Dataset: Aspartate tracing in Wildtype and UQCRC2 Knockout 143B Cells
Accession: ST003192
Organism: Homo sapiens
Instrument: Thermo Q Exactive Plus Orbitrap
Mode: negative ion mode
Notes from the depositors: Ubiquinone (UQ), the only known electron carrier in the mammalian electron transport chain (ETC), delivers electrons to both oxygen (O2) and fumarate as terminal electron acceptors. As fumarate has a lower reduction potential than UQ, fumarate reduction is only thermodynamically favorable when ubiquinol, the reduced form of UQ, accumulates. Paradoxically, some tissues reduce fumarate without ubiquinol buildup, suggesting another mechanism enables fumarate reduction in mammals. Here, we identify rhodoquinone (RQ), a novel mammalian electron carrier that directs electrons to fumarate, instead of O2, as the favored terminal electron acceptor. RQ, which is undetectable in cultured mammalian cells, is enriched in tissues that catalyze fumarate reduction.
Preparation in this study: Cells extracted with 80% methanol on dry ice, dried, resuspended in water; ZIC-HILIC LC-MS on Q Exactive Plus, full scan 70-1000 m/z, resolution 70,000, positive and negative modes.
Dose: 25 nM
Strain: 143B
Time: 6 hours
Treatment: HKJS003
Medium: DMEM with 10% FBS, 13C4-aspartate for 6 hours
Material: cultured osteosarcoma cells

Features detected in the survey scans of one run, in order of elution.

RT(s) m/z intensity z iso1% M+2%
379 293.114 2.5e4 - - -
380 146.081 6.2e4 - - -
380 124.990 6.1e4 - - -
380 180.957 3.6e4 - - -
380 140.964 3.3e4 - - -
380 144.073 3.2e4 - - -
380 239.871 2.7e4 - - -
382 121.039 2.6e5 - - -
382 126.904 7.3e4 - - -
382 125.899 4.8e4 - - -
382 136.050 4.1e4 - - -
382 234.872 3.8e4 - - -
382 99.018 3.4e4 - - -
382 162.066 2.9e4 - - -
382 72.008 2.6e4 - - -
382 155.045 2.5e4 - - -
382 153.029 2.4e4 - - -
382 214.188 2.4e4 - - -
382 255.250 2.4e4 - - -
383 139.006 7.6e4 - - -
383 377.142 7.2e4 1 13 -
383 134.035 7.1e4 - - -
383 157.128 6.9e4 - - -
383 148.050 5.9e4 - - -
383 123.080 4.1e4 - - -
383 107.024 3.9e4 - - -
383 157.132 3.6e4 - - -
383 312.011 3.5e4 - - -
383 93.008 3.1e4 - - -
383 237.133 2.9e4 - - -
383 166.060 2.8e4 - - -
383 185.092 2.6e4 - - -
383 228.088 2.4e4 - - -
383 139.111 2.3e4 - - -
385 167.034 1.6e5 - - -
385 180.032 7.9e4 - - -
385 233.077 5.6e4 - - -
385 286.013 2.9e4 - - -
385 115.002 2.7e4 - - -
385 188.100 2.6e4 - - -
386 155.946 4.7e4 - - -
386 108.020 4.4e4 - - -
386 238.869 4.3e4 - - -
386 155.034 2.4e4 - - -
386 355.097 5.6e4 - - -
388 94.036 2.3e5 - - -
388 243.062 1.0e5 - - -
388 125.899 4.7e4 - - -
388 174.946 3.9e4 - - -
388 84.989 2.5e4 - - -
388 242.872 2.9e4 - - -
389 121.039 2.6e5 - - -
389 83.024 1.8e5 - - -
389 91.029 1.1e5 - - -
389 131.034 6.5e4 - - -
389 150.066 5.1e4 - - -
389 259.129 4.6e4 - - -
389 124.050 4.5e4 - - -
389 114.934 4.4e4 - - -
389 235.953 3.5e4 - - -
389 166.060 3.5e4 - - -
389 143.045 3.0e4 - - -
389 272.018 2.9e4 - - -
389 165.054 2.8e4 - - -
389 125.034 2.5e4 - - -
390 113.034 6.0e4 - - -
390 108.020 4.6e4 - - -
390 174.953 4.5e4 - - -
390 162.958 4.5e4 - - -
390 156.943 3.6e4 - - -
390 283.078 3.3e4 - - -
390 127.013 3.0e4 - - -
390 215.092 2.7e4 - - -
390 215.055 2.6e4 - - -
390 157.131 2.6e4 - - -
390 134.893 2.5e4 - - -
390 201.149 2.3e4 - - -
392 255.132 1.5e5 1 15 -
392 77.968 4.5e4 - - -
392 313.931 2.9e4 - - -
392 126.018 2.9e4 - - -
392 172.097 2.7e4 - - -
392 117.048 2.6e4 - - -
392 141.018 2.5e4 - - -
392 327.159 9.7e4 - - -
393 94.036 2.3e5 - - -
393 157.024 6.3e4 - - -
393 258.920 5.3e4 - - -
393 192.032 5.2e4 - - -
393 194.939 4.8e4 - - -
393 290.037 4.4e4 - - -
393 237.870 3.9e4 - - -
393 162.959 3.9e4 - - -
393 153.054 2.8e4 - - -
393 256.059 2.8e4 - - -
394 367.139 3.1e4 - - -
395 289.070 5.4e4 - - -
395 114.935 3.9e4 - - -
395 134.972 3.1e4 - - -
395 120.044 2.9e4 - - -
395 84.950 2.9e4 - - -
395 190.001 2.7e4 - - -
395 156.110 2.7e4 - - -
395 186.084 2.7e4 - - -
395 99.924 2.6e4 - - -
395 296.073 2.4e4 - - -
396 157.128 6.2e4 - - -
396 177.091 2.5e4 - - -
398 157.112 3.4e4 - - -
398 195.138 3.3e4 - - -
398 99.080 3.2e4 - - -
398 291.065 2.9e4 - - -
398 186.157 2.7e4 - - -
398 189.076 2.7e4 - - -
398 215.164 2.3e4 - - -
399 173.956 6.7e4 - - -
399 174.061 4.7e4 - - -
399 108.020 4.4e4 - - -
399 132.866 3.9e4 - - -
399 152.028 3.4e4 - - -
399 201.048 3.3e4 - - -
399 142.094 2.4e4 - - -
399 191.107 2.4e4 - - -
401 139.006 8.4e4 - - -
401 125.899 6.6e4 - - -
401 292.891 2.3e4 - - -
402 83.049 3.4e4 - - -
402 127.014 2.6e4 - - -
404 122.966 4.0e4 - - -
404 204.912 3.1e4 - - -
404 107.933 3.1e4 - - -
405 162.958 4.8e4 - - -
405 253.117 3.7e4 - - -
405 188.938 2.4e4 - - -
406 125.899 4.4e4 - - -
406 114.935 3.9e4 - - -
406 91.039 3.4e4 - - -
408 152.995 6.0e4 - - -
408 325.143 3.4e4 - - -
408 140.964 3.0e4 - - -
408 72.008 2.4e4 - - -
409 121.039 2.6e5 - - -
409 139.006 7.5e4 - - -
409 187.107 5.9e4 - - -
409 186.077 3.1e4 - - -
409 144.073 2.9e4 - - -
409 173.045 2.9e4 - - -
409 179.070 2.6e4 - - -
409 183.065 2.6e4 - - -
409 172.045 2.5e4 - - -
409 94.992 2.5e4 - - -
411 157.115 6.4e4 - - -
411 195.138 3.2e4 - - -
411 197.154 3.1e4 - - -
411 198.112 2.9e4 - - -
411 282.084 2.5e4 - - -
412 323.986 2.6e4 - - -
413 391.092 3.7e4 1 17 -
414 206.066 1.6e5 - - -
414 125.899 5.2e4 - - -
414 413.136 4.2e4 - - -
414 162.039 4.0e4 - - -
414 144.065 3.5e4 - - -
414 351.049 2.3e4 - - -
415 427.085 4.2e4 - - -
415 258.014 4.1e4 - - -
415 108.020 3.6e4 - - -
415 137.939 2.7e4 - - -
415 132.029 2.6e4 - - -
415 317.099 2.5e4 - - -
417 369.109 9.9e4 - - -
417 198.953 3.8e4 - - -
417 95.024 3.3e4 - - -
417 196.064 3.0e4 - - -
417 186.157 2.9e4 - - -
417 215.092 2.7e4 - - -
417 130.058 2.6e4 - - -
418 152.070 2.9e4 - - -
419 139.006 1.0e5 - - -
419 168.077 8.0e4 - - -
419 157.129 7.5e4 - - -
419 152.001 7.1e4 - - -
419 146.965 4.3e4 - - -
419 201.076 3.4e4 - - -
419 196.027 3.1e4 - - -
419 211.169 3.0e4 - - -
419 229.071 2.7e4 - - -
419 233.923 2.7e4 - - -
419 362.017 2.6e4 - - -
419 396.864 2.5e4 - - -
419 107.933 2.5e4 - - -
419 238.025 2.3e4 - - -
420 272.883 3.8e4 - - -
420 602.242 3.4e4 - - -
420 423.102 3.1e4 - - -
420 419.055 2.8e4 1 25 -
421 132.055 2.6e5 - - -
421 265.044 2.0e5 1 9 -
421 163.039 2.0e5 - - -
421 145.050 1.6e5 - - -
421 218.022 1.4e5 - - -
421 119.049 1.1e5 - - -
421 120.055 1.1e5 - - -
421 300.025 9.8e4 1 10 -
421 564.183 9.3e4 1 42 -
421 118.040 9.3e4 - - -
421 130.040 9.2e4 - - -
421 91.029 8.9e4 - - -
421 163.061 8.4e4 - - -
421 134.035 8.0e4 - - -
421 259.129 7.9e4 - - -
421 92.024 7.3e4 - - -
421 586.180 7.2e4 - - -
421 148.050 7.2e4 - - -
421 308.057 6.8e4 - - -
421 186.077 6.5e4 - - -
421 189.077 6.2e4 - - -
421 136.050 6.2e4 - - -
421 122.035 6.1e4 - - -
421 598.134 6.0e4 - - -
421 105.044 5.8e4 - - -
421 124.050 5.3e4 - - -
421 150.066 5.1e4 - - -
421 81.044 5.1e4 - - -
421 273.076 4.9e4 - - -
421 156.102 4.4e4 - - -
421 144.055 4.3e4 - - -
421 187.060 4.2e4 - - -
421 181.062 4.0e4 - - -
421 184.097 3.6e4 - - -
421 175.071 3.5e4 - - -
421 198.077 3.2e4 - - -
421 225.054 3.2e4 - - -
421 184.061 3.1e4 - - -
421 173.045 3.1e4 - - -
421 134.060 3.0e4 - - -
421 191.019 3.0e4 - - -
421 432.008 3.0e4 - - -
421 195.138 2.9e4 - - -
421 331.091 2.9e4 - - -
421 134.893 2.9e4 - - -
421 361.140 2.7e4 - - -
421 113.096 2.6e4 - - -
421 405.104 2.0e5 1 22 -
421 220.046 9.2e4 - - -
421 511.113 2.4e4 - - -
422 594.211 1.6e5 1 29 -
422 232.924 1.1e5 - - -
422 421.078 1.1e5 1 18 -
422 151.060 8.9e4 - - -
422 417.060 7.6e4 1 22 -
422 406.902 7.6e4 1 25 -
422 336.898 5.5e4 - - -
422 108.020 4.0e4 - - -
422 599.133 3.8e4 - - -
422 248.053 3.2e4 - - -
422 217.991 3.2e4 - - -
422 246.057 2.9e4 - - -
422 253.996 2.8e4 - - -
422 610.183 2.5e4 - - -
423 503.082 2.7e4 - - -
423 242.103 2.7e4 - - -
424 383.111 6.6e4 - - -
424 208.934 4.7e4 - - -
424 174.946 4.6e4 - - -
424 216.098 4.0e4 - - -
424 136.039 3.4e4 - - -
424 491.988 3.0e4 - - -
424 142.094 2.9e4 - - -
424 215.055 2.7e4 - - -
424 600.130 2.6e4 1 30 -
424 228.098 2.5e4 - - -
424 310.129 2.4e4 - - -
424 115.002 2.4e4 - - -
424 602.153 3.0e4 1 26 -
425 329.124 2.4e4 - - -
427 140.070 1.3e5 - - -
427 242.040 1.2e5 - - -
427 125.899 4.8e4 - - -
427 369.098 3.5e4 - - -
427 245.043 3.1e4 - - -
427 93.030 2.6e4 - - -
427 137.939 2.4e4 - - -
427 439.041 2.3e4 1 29 55
428 195.905 4.9e4 - - -
428 156.065 4.8e4 - - -
428 222.043 4.2e4 - - -
428 308.012 3.6e4 - - -
428 218.103 2.9e4 - - -
428 149.045 2.9e4 - - -
428 260.038 5.4e4 - - -
430 341.171 2.9e4 - - -
430 214.188 2.7e4 - - -
430 205.082 2.4e4 - - -
430 186.084 2.3e4 - - -
430 183.065 2.3e4 - - -
431 246.109 7.2e4 - - -
431 156.110 2.5e4 - - -
433 144.073 3.5e4 - - -
433 144.055 2.9e4 - - -
433 120.044 2.8e4 - - -
433 99.080 2.5e4 - - -
434 83.024 9.9e4 - - -
434 157.115 7.1e4 - - -
434 133.051 4.2e4 - - -
434 125.899 3.9e4 - - -
434 108.020 3.3e4 - - -
434 150.066 3.2e4 - - -
434 186.077 3.1e4 - - -
434 156.943 3.0e4 - - -
434 127.050 2.7e4 - - -
435 92.024 5.2e4 - - -
435 140.964 5.1e4 - - -
435 122.035 3.7e4 - - -
435 99.018 3.1e4 - - -
435 152.070 3.0e4 - - -
435 124.050 3.0e4 - - -
435 149.059 2.9e4 - - -
435 126.018 2.7e4 - - -
435 137.939 2.4e4 - - -
435 198.113 2.4e4 - - -
435 125.034 2.4e4 - - -
435 201.149 2.3e4 - - -
437 87.044 2.1e5 - - -
437 173.092 1.6e5 - - -
437 162.039 5.5e4 - - -
437 105.018 4.1e4 - - -
437 196.073 4.0e4 - - -
437 78.965 3.9e4 - - -
437 377.141 3.8e4 - - -
437 114.935 3.5e4 - - -
437 204.912 3.0e4 - - -
438 157.128 6.6e4 - - -
438 162.958 4.4e4 - - -
440 121.039 2.4e5 - - -
440 111.018 1.3e5 - - -
440 156.138 3.4e4 - - -
440 355.097 3.2e4 - - -
441 90.932 1.0e5 - - -
441 171.076 6.2e4 - - -
441 125.899 4.5e4 - - -
441 233.077 3.6e4 - - -
441 132.029 2.7e4 - - -
441 127.013 2.6e4 - - -
441 228.931 2.4e4 - - -
441 223.133 2.4e4 - - -
441 111.080 2.4e4 - - -
443 164.037 1.6e5 - - -
443 71.012 9.6e4 - - -
443 105.934 6.2e4 - - -
443 290.088 3.9e4 - - -
443 88.002 3.3e4 - - -
443 150.055 3.2e4 - - -
443 400.129 2.9e4 - - -
443 72.008 2.7e4 - - -
443 141.018 2.5e4 - - -
443 245.114 5.2e4 1 28 -
444 139.006 6.8e4 - - -
444 186.157 2.6e4 - - -
444 127.896 2.5e4 - - -
446 101.023 2.3e5 - - -
446 98.023 1.9e5 - - -
446 113.023 1.7e5 - - -
446 157.115 7.2e4 - - -
446 108.020 3.9e4 - - -
446 344.101 3.5e4 - - -
446 328.924 3.5e4 - - -
446 179.070 2.5e4 - - -
447 107.035 1.5e5 - - -
447 179.055 1.2e5 - - -
447 96.976 6.2e4 - - -
447 368.108 4.7e4 - - -
447 322.082 4.3e4 - - -
447 150.001 4.2e4 - - -
447 81.044 3.8e4 - - -
447 95.024 3.7e4 - - -
447 105.044 3.3e4 - - -
447 152.034 2.3e4 - - -
449 111.019 2.0e5 - - -
449 91.029 6.7e4 - - -
449 125.899 4.5e4 - - -
449 153.016 4.2e4 - - -
449 288.055 3.8e4 - - -
449 105.033 3.5e4 - - -
449 239.003 3.4e4 - - -
449 282.033 3.3e4 - - -
449 308.098 3.3e4 - - -
449 153.054 3.2e4 - - -
449 79.956 3.0e4 - - -
449 189.076 2.9e4 - - -
449 156.998 2.7e4 - - -
449 315.093 2.4e4 - - -
449 323.078 1.4e5 1 12 -
449 283.029 1.0e5 - - -
449 361.007 8.9e4 1 14 -
450 242.051 8.7e4 - - -
450 366.108 8.4e4 - - -
450 197.154 3.8e4 - - -
450 306.048 3.4e4 - - -
450 360.010 3.2e4 - - -
